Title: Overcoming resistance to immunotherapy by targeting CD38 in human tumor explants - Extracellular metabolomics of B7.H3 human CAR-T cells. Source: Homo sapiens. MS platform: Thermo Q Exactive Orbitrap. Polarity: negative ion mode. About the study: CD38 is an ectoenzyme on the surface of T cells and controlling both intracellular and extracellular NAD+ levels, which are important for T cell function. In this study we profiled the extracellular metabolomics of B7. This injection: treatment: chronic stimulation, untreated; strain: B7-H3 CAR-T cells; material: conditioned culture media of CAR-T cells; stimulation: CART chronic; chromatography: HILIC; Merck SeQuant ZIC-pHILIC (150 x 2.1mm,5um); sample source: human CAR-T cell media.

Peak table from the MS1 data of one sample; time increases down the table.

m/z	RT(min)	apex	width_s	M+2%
178.880	4.37	3.9e5	14	-
160.061	4.37	3.6e5	33	-
76.970	4.39	1.6e6	99	-
474.172	4.39	6.1e5	17	-
230.132	4.39	6.0e5	48	-
184.061	4.39	3.3e5	75	-
215.056	4.39	3.1e5	28	-
289.111	4.39	3.1e5	16	-
188.986	4.39	2.9e5	13	-
96.009	4.39	2.4e5	23	-
132.012	4.41	6.5e5	24	-
374.087	4.41	6.2e5	61	-
218.563	4.41	3.8e5	39	-
345.065	4.43	4.4e5	9	-
395.065	4.43	3.8e5	33	-
146.908	4.43	2.5e5	17	-
288.108	4.45	2.4e6	18	-
277.017	4.45	1.2e6	8	-
408.105	4.45	6.2e5	17	-
263.097	4.45	3.8e5	37	-
240.085	4.45	3.7e5	32	-
706.213	4.45	3.0e5	18	-
163.112	4.47	7.3e5	224	-
438.133	4.47	5.2e5	60	-
725.194	4.47	4.2e5	38	-
193.061	4.47	3.8e5	52	-
86.025	4.47	3.3e5	36	-
177.040	4.47	3.2e5	36	-
455.075	4.47	3.0e5	23	-
389.026	4.47	2.5e5	18	-
137.072	4.49	2.6e6	54	-
188.062	4.49	5.4e5	41	-
296.100	4.49	4.9e5	24	-
389.058	4.49	4.4e5	55	-
231.141	4.49	3.5e5	51	-
163.062	4.49	3.2e5	13	-
172.061	4.53	4.4e5	47	-
228.117	4.53	3.7e5	31	-
155.082	4.55	6.0e5	11	-
211.024	4.55	5.6e5	11	-
465.180	4.55	3.2e5	49	-
349.077	4.55	3.1e5	28	-
543.109	4.56	1.2e6	14	-
329.093	4.56	8.4e5	61	-
144.103	4.56	6.0e5	24	-
143.976	4.56	3.0e5	26	-
151.003	4.58	6.8e5	6	-
315.035	4.60	4.8e5	28	-
219.050	4.60	3.2e5	30	-
353.049	4.62	1.7e6	7	-
236.092	4.64	1.2e6	34	-
145.014	4.64	9.1e5	25	-
151.003	4.64	7.8e5	11	-
197.076	4.64	6.1e5	37	-
164.058	4.64	3.7e5	15	-
506.150	4.64	2.5e5	14	-
110.975	4.66	2.5e6	7	-
243.050	4.66	2.2e6	24	-
115.070	4.66	1.1e6	15	-
113.048	4.66	5.3e5	13	-
157.087	4.66	4.9e5	36	-
391.014	4.66	4.9e5	23	-
269.030	4.66	4.6e5	25	-
225.040	4.66	3.7e5	24	-
183.029	4.66	3.5e5	36	-
309.022	4.66	3.4e5	23	-
175.061	4.66	2.9e5	36	-
147.045	4.68	1.2e6	5	-
117.019	4.68	1.1e6	36	-
99.009	4.68	6.4e5	21	-
85.029	4.70	1.1e6	18	-
399.023	4.70	8.9e5	14	-
210.040	4.70	6.4e5	21	-
477.052	4.70	6.3e5	20	-
443.063	4.70	3.5e5	11	-
139.003	4.70	2.6e5	33	-
509.077	4.72	1.3e6	21	-
115.003	4.72	1.0e6	25	-
288.044	4.72	9.2e5	25	-
227.019	4.72	9.0e5	23	-
463.084	4.72	5.8e5	20	-
153.030	4.72	4.1e5	37	-
183.006	4.72	3.0e5	13	-
220.107	4.72	2.6e5	29	-
244.054	4.72	2.6e5	28	-
221.066	4.74	1.1e6	34	-
169.014	4.74	5.4e5	32	-
80.965	4.74	4.6e5	187	-
628.182	4.74	3.9e5	21	-
499.138	4.76	4.4e5	17	-
240.051	4.76	3.2e5	31	-
218.054	4.76	2.7e5	37	-
164.064	4.78	7.9e5	6	-
322.077	4.78	6.6e5	40	-
312.094	4.78	4.3e5	29	-
155.002	4.78	3.2e5	18	-
96.985	4.78	2.7e5	26	-
310.111	4.79	1.3e6	55	-
221.030	4.79	8.7e5	33	-
312.108	4.79	4.6e5	13	-
350.036	4.79	3.1e5	24	-
145.070	4.79	2.9e5	38	-
143.035	4.79	2.9e5	30	-
110.036	4.79	2.6e5	26	-
307.130	4.81	1.4e6	53	-
101.024	4.81	1.2e6	31	-
117.055	4.81	7.9e5	39	-
573.139	4.81	7.9e5	17	-
202.072	4.81	5.8e5	41	-
258.076	4.81	5.6e5	28	-
146.082	4.81	3.3e5	13	-
154.062	4.81	2.7e5	38	-
139.975	4.81	2.5e5	236	-
305.096	4.81	2.5e5	47	-
478.066	4.83	6.2e5	21	-
337.067	4.83	5.6e5	29	-
151.003	4.83	5.1e5	11	-
76.779	4.83	3.4e5	54	-
414.097	4.83	3.3e5	15	-
659.222	4.83	3.1e5	23	-
277.056	4.83	3.0e5	41	-
164.094	4.83	2.7e5	15	-
71.019	4.83	2.7e5	24	-
189.004	4.85	1.1e6	32	-
570.213	4.85	1.1e6	37	-
232.924	4.85	1.1e6	6	-
125.024	4.85	8.5e5	30	-
265.074	4.85	8.1e5	36	-
541.112	4.85	7.7e5	25	-
273.072	4.85	6.7e5	64	-
451.026	4.85	5.5e5	24	-
233.092	4.85	5.1e5	53	-
132.056	4.85	5.0e5	7	-
150.056	4.85	4.7e5	31	-
236.105	4.85	4.3e5	65	-
158.061	4.85	3.9e5	30	-
153.019	4.85	3.8e5	34	-
138.075	4.85	3.5e5	13	-
121.052	4.85	3.2e5	16	-
244.099	4.85	2.8e5	39	-
281.098	4.85	2.7e5	18	-
78.137	4.85	2.6e5	21	-
234.076	4.85	2.5e5	39	-
454.065	4.87	1.6e6	16	-
265.043	4.87	7.4e5	18	-
546.153	4.87	7.1e5	21	-
258.007	4.87	5.1e5	14	-
254.078	4.87	5.1e5	37	-
141.019	4.87	4.9e5	42	-
253.074	4.87	4.5e5	24	-
543.128	4.87	2.6e5	32	-
204.064	4.89	8.8e5	17	-
171.030	4.89	8.8e5	25	-
274.127	4.89	7.9e5	59	-
169.061	4.89	7.1e5	44	-
192.013	4.89	2.6e5	32	-
745.223	4.91	4.8e5	17	-
595.171	4.93	2.6e6	14	6
173.045	4.93	1.9e6	25	-
164.064	4.93	1.8e6	14	-
307.093	4.93	1.4e6	56	-
165.068	4.93	8.9e5	15	-
166.075	4.93	7.9e5	15	-
542.127	4.93	7.2e5	23	-
156.075	4.93	6.1e5	16	-
217.035	4.93	5.7e5	47	-
306.057	4.93	4.9e5	13	-
615.233	4.93	4.6e5	13	-
434.087	4.93	3.9e5	13	-
161.009	4.93	3.6e5	23	-
201.040	4.93	3.2e5	64	-
351.132	4.93	2.7e5	15	-
175.047	4.93	2.6e5	39	-
518.126	4.95	2.0e6	21	9
173.095	4.95	1.6e6	17	-
164.077	4.95	1.2e6	17	-
307.126	4.95	9.3e5	60	-
408.140	4.95	8.7e5	13	-
164.081	4.95	7.5e5	14	-
307.135	4.95	5.1e5	51	-
330.063	4.95	2.7e5	34	-
168.013	4.97	1.0e6	29	-
144.030	4.97	7.0e5	63	-
279.038	4.97	3.1e5	14	-
164.047	4.97	2.9e5	17	-
525.117	4.97	2.4e5	25	-
393.112	4.99	2.2e6	25	-
258.061	4.99	1.7e6	30	-
232.924	4.99	1.2e6	5	-
154.947	4.99	9.9e5	7	-
410.087	4.99	7.8e5	14	-
130.051	4.99	7.7e5	37	-
192.066	4.99	5.5e5	17	-
266.118	4.99	5.4e5	15	-
122.036	4.99	4.5e5	6	-
208.061	4.99	4.4e5	34	-
370.868	4.99	4.3e5	13	-
148.051	4.99	3.9e5	9	-
353.097	4.99	3.5e5	24	-
173.957	4.99	3.2e5	6	-
